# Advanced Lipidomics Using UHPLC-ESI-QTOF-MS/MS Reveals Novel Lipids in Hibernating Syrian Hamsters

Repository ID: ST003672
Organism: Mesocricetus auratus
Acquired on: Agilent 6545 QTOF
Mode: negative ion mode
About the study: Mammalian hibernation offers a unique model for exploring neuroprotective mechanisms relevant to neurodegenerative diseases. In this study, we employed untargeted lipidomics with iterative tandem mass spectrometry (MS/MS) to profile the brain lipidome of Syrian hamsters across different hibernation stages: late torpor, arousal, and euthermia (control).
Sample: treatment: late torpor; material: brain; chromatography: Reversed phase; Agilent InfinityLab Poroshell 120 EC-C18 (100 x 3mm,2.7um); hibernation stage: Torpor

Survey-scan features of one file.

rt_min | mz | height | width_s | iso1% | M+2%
12.00 | 1040.662 | 1.2e3 | 3 | - | -
12.00 | 1062.703 | 1.2e3 | 2 | - | -
12.00 | 1170.661 | 1.2e3 | 4 | - | -
12.00 | 433.317 | 1.0e3 | 5 | - | -
12.00 | 852.691 | 3.6e3 | 3 | 55 | -
12.00 | 605.477 | 2.3e3 | 24 | - | -
12.00 | 1140.674 | 2.2e3 | 3 | 59 | -
12.00 | 858.616 | 1.4e3 | 3 | - | -
12.00 | 482.428 | 1.3e3 | 35 | - | -
12.01 | 422.299 | 4.4e3 | 166 | - | -
12.01 | 353.341 | 4.2e3 | 36 | - | -
12.01 | 888.608 | 4.0e3 | 4 | 54 | 55
12.01 | 622.475 | 2.5e3 | 21 | - | -
12.01 | 771.456 | 1.3e3 | 13 | - | -
12.01 | 1118.694 | 1.3e3 | 2 | - | -
12.01 | 294.179 | 1.1e3 | 11 | - | -
12.02 | 709.564 | 3.5e3 | 18 | - | -
12.02 | 892.600 | 3.2e3 | 6 | 51 | -
12.02 | 594.581 | 2.4e3 | 2 | - | -
12.02 | 974.684 | 2.3e3 | 3 | 62 | -
12.02 | 916.618 | 2.2e3 | 3 | - | -
12.02 | 1094.952 | 2.2e3 | 2 | - | -
12.02 | 1002.751 | 2.1e3 | 2 | - | -
12.02 | 509.456 | 2.0e3 | 28 | - | -
12.02 | 1066.922 | 1.6e3 | 2 | - | -
12.02 | 911.708 | 1.3e3 | 5 | - | -
12.02 | 271.227 | 1.3e3 | 43 | - | -
12.02 | 501.269 | 1.1e3 | 4 | - | -
12.03 | 1056.691 | 4.4e3 | 3 | 56 | -
12.03 | 630.559 | 3.9e3 | 3 | 46 | 40
12.03 | 337.234 | 3.7e3 | 365 | - | -
12.03 | 1008.692 | 3.7e3 | 3 | 63 | -
12.03 | 683.593 | 3.4e3 | 3 | 52 | -
12.03 | 907.657 | 1.8e3 | 4 | - | -
12.03 | 1138.693 | 1.8e3 | 2 | - | -
12.03 | 1030.674 | 1.6e3 | 2 | - | -
12.03 | 734.594 | 1.6e3 | 3 | - | -
12.03 | 1116.711 | 1.5e3 | 2 | - | -
12.03 | 754.655 | 1.5e3 | 2 | - | -
12.03 | 730.610 | 1.3e3 | 2 | - | -
